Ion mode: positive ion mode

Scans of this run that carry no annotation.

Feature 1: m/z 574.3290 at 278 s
86.1002,0.435 95.0950,0.182 104.1136,0.291 182.0911,0.198 184.9724,0.828 185.9840,0.045 202.9853,0.311 234.0033,0.064 244.0483,0.367 262.0562,1.000
263.0595,0.128 264.0662,0.067 304.0271,0.058 313.2823,0.268 314.2769,0.055 359.1759,0.098 366.1895,0.103 474.8276,0.049

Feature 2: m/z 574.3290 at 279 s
71.0747,0.053 84.0862,0.040 85.0642,0.040 86.0998,0.259 104.1118,0.272 111.0802,0.047 158.9660,0.051 182.0910,0.066 184.9725,1.000 185.9735,0.100
202.9852,0.218 244.0395,0.161 256.0237,0.041 262.0584,0.919 263.0571,0.064 313.2871,0.088 474.8022,0.047 557.4153,0.047

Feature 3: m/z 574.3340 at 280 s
83.0943,0.043 85.1033,0.080 86.1021,0.343 104.1107,0.224 105.1158,0.080 110.0777,0.047 131.9986,0.059 155.0832,0.047 158.9637,0.044 184.9745,0.961
185.9667,0.076 186.9792,0.071 202.9843,0.183 226.1902,0.047 244.0437,0.279 262.0585,1.000 264.0585,0.197 313.2769,0.367

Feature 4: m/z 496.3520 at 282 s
125.0042,0.178 166.0668,0.030 184.0783,1.000 185.0812,0.033

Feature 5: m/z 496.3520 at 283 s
125.0043,0.168 166.0667,0.049 184.0784,1.000 185.0817,0.041

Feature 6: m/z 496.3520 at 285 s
104.1124,0.032 125.0038,0.169 184.0786,1.000 185.0801,0.042

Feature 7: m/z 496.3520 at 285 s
86.1001,0.297 104.1119,0.563 105.1125,0.035 125.0044,0.205 166.0642,0.037 184.0796,1.000 313.2817,0.037

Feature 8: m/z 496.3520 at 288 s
71.0781,0.037 86.1016,0.234 104.1103,0.468 125.0040,0.243 166.0721,0.034 184.0794,1.000 185.0829,0.037 313.2815,0.035

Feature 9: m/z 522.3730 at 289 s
86.0991,0.283 98.9866,0.035 104.1124,0.037 125.0040,0.270 184.0785,1.000 185.0765,0.038

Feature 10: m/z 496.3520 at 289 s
71.0803,0.040 86.0995,0.377 87.1021,0.051 95.0915,0.037 104.1115,0.641 105.1133,0.065 125.0038,0.226 184.0777,1.000

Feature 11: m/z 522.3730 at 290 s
86.1002,0.238 87.0998,0.038 98.9810,0.053 98.9942,0.035 104.1099,0.058 125.0027,0.167 166.0605,0.068 184.0788,1.000 313.1968,0.061

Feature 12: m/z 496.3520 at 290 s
85.1006,0.035 86.0990,0.381 104.1103,0.578 125.0040,0.209 166.0664,0.044 184.0775,1.000 185.0827,0.035

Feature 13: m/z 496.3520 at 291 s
86.1007,0.358 98.9905,0.060 104.1107,0.776 105.1143,0.124 125.0047,0.286 166.0688,0.054 184.0799,1.000 194.0219,0.052 313.2902,0.049

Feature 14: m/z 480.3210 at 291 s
69.0754,0.071 83.0869,0.171 91.0583,0.066 93.0737,0.114 95.0882,0.197 97.1092,0.058 98.9869,0.042 107.0893,0.075 109.1038,0.077 111.1217,0.058
121.1047,0.130 123.1215,0.056 124.0198,0.047 135.1198,0.099 308.3009,0.311 309.3088,0.043 339.2953,1.000 340.3022,0.052

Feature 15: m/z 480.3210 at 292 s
69.0752,0.054 79.0568,0.055 81.0732,0.099 83.0898,0.174 93.0643,0.044 95.0908,0.127 97.1044,0.110 98.9883,0.148 107.0880,0.132 109.1068,0.075
121.1026,0.049 135.1214,0.098 149.1458,0.061 155.0161,0.052 308.3040,0.434 309.3102,0.057 339.2968,1.000 340.2991,0.230

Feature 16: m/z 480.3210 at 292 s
67.0601,0.040 81.0713,0.198 83.0883,0.133 85.0656,0.040 93.0740,0.160 95.0888,0.206 97.1061,0.068 98.9897,0.118 107.0909,0.056 109.1059,0.115
121.1079,0.043 135.1250,0.048 149.1359,0.063 155.0125,0.092 308.3002,0.363 309.3116,0.043 339.3000,1.000 340.3007,0.187

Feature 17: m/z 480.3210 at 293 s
77.0420,0.121 81.0739,0.212 93.0715,0.126 95.0869,0.142 97.1047,0.104 98.9881,0.174 106.0014,0.070 109.1043,0.079 121.1062,0.261 124.0282,0.079
125.1022,0.088 135.1212,0.106 139.1097,0.080 149.1369,0.078 308.2997,0.578 309.3049,0.106 339.2975,1.000 340.2946,0.092

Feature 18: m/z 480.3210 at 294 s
79.0584,0.113 81.0719,0.183 83.0524,0.113 83.0897,0.104 93.0745,0.117 95.0907,0.190 97.1048,0.168 98.9899,0.098 121.1068,0.121 135.1225,0.167
149.1370,0.084 155.0020,0.112 155.0161,0.128 265.2622,0.174 308.3023,0.593 309.3040,0.153 339.2972,1.000 340.3011,0.285

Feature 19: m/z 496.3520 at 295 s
86.1000,0.210 104.1104,0.305 105.1135,0.046 125.0020,0.259 184.0785,1.000 185.0788,0.035 242.0897,0.075 313.2909,0.072 470.2922,0.044

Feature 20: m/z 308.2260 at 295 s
128.9520,0.035 198.9337,0.033 207.8850,0.045 209.8815,1.000 210.8829,0.209 211.8813,0.099 225.8958,0.056 227.8866,0.358 228.8972,0.090

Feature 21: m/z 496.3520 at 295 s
86.0991,0.267 98.9893,0.060 104.1110,0.422 125.0049,0.242 166.0626,0.031 184.0783,1.000 194.0436,0.041 344.7263,0.059 470.2812,0.038

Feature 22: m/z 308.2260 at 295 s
207.8857,0.101 209.8793,1.000 210.8837,0.189 211.8782,0.043 227.8922,0.374 228.8914,0.056 246.9039,0.047 250.9065,0.137

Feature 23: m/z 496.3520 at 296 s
60.0856,0.065 71.0796,0.078 86.0997,0.477 87.1027,0.082 98.9903,0.040 104.1095,0.738 105.1198,0.047 125.0040,0.285 166.0698,0.078 184.0795,1.000
185.0815,0.192 194.0276,0.097 194.0460,0.038 227.1676,0.087 470.2573,0.086 470.2748,0.081 470.2920,0.054 496.3553,0.040

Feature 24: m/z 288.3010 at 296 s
86.0997,0.073 88.0772,0.152 91.0555,0.069 105.0728,0.069 105.0804,0.069 106.0737,0.064 106.0908,0.078 106.1005,0.066 172.9115,0.083 176.0429,0.066
181.9228,0.073 191.1076,0.107 202.1419,0.109 203.1065,0.749 217.1349,0.197 219.1437,0.109 233.1619,0.687 249.1946,1.000

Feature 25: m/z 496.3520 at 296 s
86.0988,0.227 98.9924,0.064 104.1110,0.506 114.1012,0.032 125.0040,0.273 184.0776,1.000 184.1445,0.032 185.0714,0.057 252.0237,0.033 470.2856,0.130

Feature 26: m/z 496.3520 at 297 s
86.0991,0.411 98.9869,0.058 104.1120,0.683 125.0024,0.466 125.0246,0.059 151.0812,0.052 153.0755,0.057 175.1584,0.058 181.0325,0.059 184.0778,1.000
185.0840,0.090 190.9403,0.081 194.0287,0.115 341.7398,0.052 396.4344,0.079 470.2701,0.185 470.2976,0.117 471.2846,0.075

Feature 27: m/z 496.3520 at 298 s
71.0783,0.031 79.0591,0.032 86.0991,0.209 98.9895,0.032 104.1105,0.599 109.1037,0.039 125.0053,0.173 166.0694,0.110 183.0530,0.058 184.0773,1.000
187.1602,0.038 192.0182,0.037 222.0626,0.078 270.2802,0.130 284.1347,0.039 367.8095,0.033 471.2727,0.058 471.2962,0.040

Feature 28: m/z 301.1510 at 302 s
65.0440,0.091 77.0428,0.057 84.0484,0.053 91.0581,1.000 105.0353,0.289 106.0950,0.051 146.0645,0.049 165.0739,0.234 166.0838,0.098 182.9227,0.061
207.8789,0.049 209.8787,0.053 218.9501,0.187 241.1655,0.049 243.1613,0.096 244.1755,0.152 258.1906,0.049 258.2176,0.049

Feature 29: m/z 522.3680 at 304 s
86.0979,0.251 98.9904,0.031 104.1108,0.473 105.1150,0.045 125.0046,0.324 184.0784,1.000 185.0790,0.049 240.1061,0.031

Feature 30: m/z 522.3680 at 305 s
86.0995,0.194 93.0718,0.041 98.9881,0.044 104.1113,0.354 121.1042,0.038 125.0057,0.155 184.0781,1.000 185.0792,0.069
